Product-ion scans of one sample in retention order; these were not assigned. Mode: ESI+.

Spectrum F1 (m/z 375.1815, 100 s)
m/z 196.1092, 62 / 216.9486, 65 / 237.1331, 68 / 238.1399, 126 / 239.1498, 417 / 240.1579, 268 / 252.1606, 79 / 253.1652, 299 / 254.1723, 378 / 256.9231, 53 / 256.9669, 231 / 293.1780, 558 / 311.1891, 78 / 315.1700, 98 / 316.1891, 236 / 329.1944, 40 / 330.2021, 177 / 343.1999, 62 / 358.2312, 42 / 359.2299, 573 / 360.2371, 675 / 375.1843, 1000.

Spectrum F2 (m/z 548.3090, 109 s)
m/z 86.0968, 12 / 162.9544, 44 / 184.0726, 52 / 327.2886, 15 / 489.2374, 272 / 546.5560, 13 / 548.3116, 1000.

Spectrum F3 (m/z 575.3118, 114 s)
m/z 59.0616, 145 / 149.0247, 12 / 185.0773, 10 / 280.1704, 24 / 297.2416, 34 / 300.2634, 22 / 412.3164, 28 / 428.3013, 35 / 515.1045, 12 / 515.1317, 17 / 517.3677, 17 / 575.3112, 1000.

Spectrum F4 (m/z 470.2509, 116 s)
m/z 88.1140, 44 / 102.1339, 21 / 140.9646, 19 / 237.1495, 40 / 247.1381, 16 / 354.1692, 163 / 372.2386, 40 / 385.3039, 31 / 453.2285, 67 / 470.2514, 1000.

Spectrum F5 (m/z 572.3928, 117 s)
m/z 88.0812, 17 / 88.1120, 322 / 104.1102, 23 / 124.9990, 59 / 125.0177, 20 / 133.1030, 68 / 135.1240, 21 / 166.0609, 19 / 184.0736, 410 / 215.1237, 20 / 327.1821, 44 / 373.2397, 35 / 492.3472, 20 / 512.2289, 72 / 513.2931, 21 / 532.3445, 42 / 533.3431, 52 / 572.3920, 1000.

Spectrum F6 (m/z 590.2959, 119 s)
m/z 104.1070, 43 / 473.2619, 566 / 532.3361, 1000 / 590.2950, 921.

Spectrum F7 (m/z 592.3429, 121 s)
m/z 104.1074, 132 / 266.0582, 43 / 473.2590, 446 / 475.2639, 103 / 476.3010, 78 / 532.3364, 1000 / 534.3421, 162 / 534.3665, 62 / 540.3152, 124 / 592.3426, 890.

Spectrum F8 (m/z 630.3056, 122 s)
m/z 104.1112, 26 / 203.0081, 29 / 244.9507, 28 / 256.9460, 29 / 262.0803, 97 / 304.0214, 42 / 467.1843, 79 / 489.2394, 25 / 514.2599, 34 / 527.2054, 516 / 532.3339, 54 / 548.3130, 125 / 570.2657, 27 / 570.2929, 30 / 570.3524, 22 / 630.3043, 1000.

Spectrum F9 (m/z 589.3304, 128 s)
m/z 59.0625, 112 / 88.1127, 8 / 228.2661, 11 / 311.2561, 22 / 314.2789, 8 / 425.3234, 10 / 426.3268, 33 / 442.3222, 27 / 485.1791, 13 / 507.1748, 10 / 507.2831, 9 / 511.1407, 13 / 529.2203, 11 / 530.2532, 9 / 544.9963, 13 / 547.1815, 15 / 554.3785, 27 / 571.2835, 11 / 571.3156, 36 / 587.4625, 14 / 587.5933, 9 / 589.3256, 1000.

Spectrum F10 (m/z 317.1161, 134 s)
m/z 255.2271, 63 / 256.9649, 468 / 274.9713, 147 / 300.2661, 23 / 317.1152, 1000.

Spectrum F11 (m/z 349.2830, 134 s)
m/z 177.0724, 26 / 193.0685, 13 / 233.1345, 7 / 286.8896, 38 / 289.2004, 49 / 296.9135, 21 / 314.9233, 32 / 331.2462, 11 / 331.9542, 6 / 332.2834, 6 / 349.2818, 1000.

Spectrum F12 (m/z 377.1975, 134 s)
m/z 195.1285, 41 / 256.9638, 720 / 261.0406, 47 / 274.9742, 272 / 279.0542, 45 / 295.1942, 1000 / 313.2043, 337 / 317.1864, 43 / 336.2234, 40 / 377.1961, 806.

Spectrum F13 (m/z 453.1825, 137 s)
m/z 89.0614, 17 / 133.0849, 27 / 210.1813, 23 / 226.2174, 19 / 239.1490, 74 / 240.1509, 50 / 295.1940, 47 / 313.2074, 28 / 375.3255, 16 / 389.3039, 15 / 393.1402, 39 / 393.1704, 90 / 393.2281, 26 / 393.2948, 19 / 393.3393, 31 / 395.1754, 22 / 395.2262, 17 / 421.3073, 16 / 435.3091, 16 / 435.3777, 24 / 436.3698, 57 / 453.1848, 1000.

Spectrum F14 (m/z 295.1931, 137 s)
m/z 71.9511, 11 / 133.1030, 23 / 151.1533, 16 / 155.0351, 16 / 161.0943, 17 / 162.1018, 33 / 181.1682, 26 / 203.1137, 19 / 221.1165, 29 / 222.1240, 39 / 225.1156, 29 / 277.1772, 22 / 295.1931, 1000.

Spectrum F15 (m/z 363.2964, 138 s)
m/z 57.0726, 13 / 121.0994, 12 / 135.1156, 12 / 149.0224, 71 / 149.0921, 6 / 199.9182, 15 / 242.9802, 39 / 247.1359, 17 / 251.0488, 31 / 259.0279, 9 / 285.2212, 9 / 303.2356, 18 / 307.1131, 9 / 319.2963, 19 / 322.2740, 10 / 328.2605, 10 / 345.2200, 34 / 363.2975, 1000.

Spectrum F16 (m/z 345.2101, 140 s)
m/z 56.9658, 10 / 98.9864, 11 / 104.9918, 30 / 111.1191, 8 / 155.0320, 19 / 181.0120, 18 / 199.0224, 9 / 229.1037, 17 / 251.0487, 10 / 252.0470, 9 / 262.9822, 198 / 273.1870, 9 / 285.1667, 92 / 303.1782, 12 / 327.2004, 22 / 327.2657, 10 / 328.0822, 94 / 345.2103, 1000.

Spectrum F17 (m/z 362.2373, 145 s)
m/z 321.2099, 1000 / 339.2208, 251.

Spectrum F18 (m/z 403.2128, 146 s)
m/z 244.8713, 70 / 321.2092, 579 / 339.2202, 144 / 343.2024, 62 / 362.2345, 51 / 384.9462, 180 / 403.2131, 1000.

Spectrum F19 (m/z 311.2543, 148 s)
m/z 282.2787, 1000 / 311.2525, 242.

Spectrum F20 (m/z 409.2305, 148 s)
m/z 327.2256, 1000 / 409.2297, 589.

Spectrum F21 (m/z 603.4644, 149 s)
m/z 321.2090, 1000 / 339.2206, 324 / 603.4622, 806.

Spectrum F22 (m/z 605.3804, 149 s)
m/z 301.1400, 739 / 322.2081, 46 / 323.2134, 43 / 327.2253, 1000 / 339.2254, 71 / 341.2272, 41 / 544.1990, 45 / 605.3799, 611.

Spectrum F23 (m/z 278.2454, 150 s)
m/z 149.0228, 1000 / 205.0847, 272 / 278.2453, 236.

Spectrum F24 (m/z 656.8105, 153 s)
m/z 525.1791, 99 / 528.1859, 40 / 581.2390, 411 / 582.2436, 89 / 583.2458, 121 / 584.2491, 133 / 637.3043, 1000 / 638.3080, 195 / 639.3110, 236 / 640.3128, 668 / 654.3339, 152 / 656.8088, 281.

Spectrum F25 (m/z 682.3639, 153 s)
m/z 393.0835, 9 / 525.1786, 25 / 581.2407, 131 / 637.3040, 211 / 682.3619, 1000.

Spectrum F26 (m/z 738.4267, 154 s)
m/z 102.0913, 34 / 102.1278, 290 / 525.1782, 17 / 581.2411, 88 / 637.3037, 204 / 659.2855, 122 / 660.2919, 32 / 738.4197, 1000.

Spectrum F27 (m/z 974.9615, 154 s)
m/z 581.2417, 139 / 637.3033, 1000 / 638.3054, 171 / 654.3298, 160 / 659.2849, 745 / 660.2896, 107 / 974.9539, 601.

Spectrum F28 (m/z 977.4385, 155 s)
m/z 659.2850, 1000 / 660.2880, 162 / 977.4351, 622.

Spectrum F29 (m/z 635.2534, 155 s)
m/z 337.0186, 138 / 581.2457, 1000.

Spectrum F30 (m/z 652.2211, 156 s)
m/z 147.1167, 72 / 239.0435, 65 / 337.0240, 316 / 338.0261, 207 / 393.0910, 195 / 394.0896, 210 / 414.0651, 119 / 469.1204, 142 / 470.1238, 228 / 525.1806, 257 / 526.1844, 730 / 581.2404, 253 / 582.2474, 1000 / 635.2829, 57 / 638.2965, 58 / 638.3162, 86.

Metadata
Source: Homo sapiens
Genotype: GCKR knockdown
Material: cells
Treatment: oleic acid
Strain: Huh7 Lok cell line
Method: QTOF positive mode
Time: 24 h
Dose: 200 uM
Medium: delipidated serum DMEM
Study: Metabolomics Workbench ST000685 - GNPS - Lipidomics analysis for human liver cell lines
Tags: Metabolomics Workbench, ST000685, MS analysis
Repository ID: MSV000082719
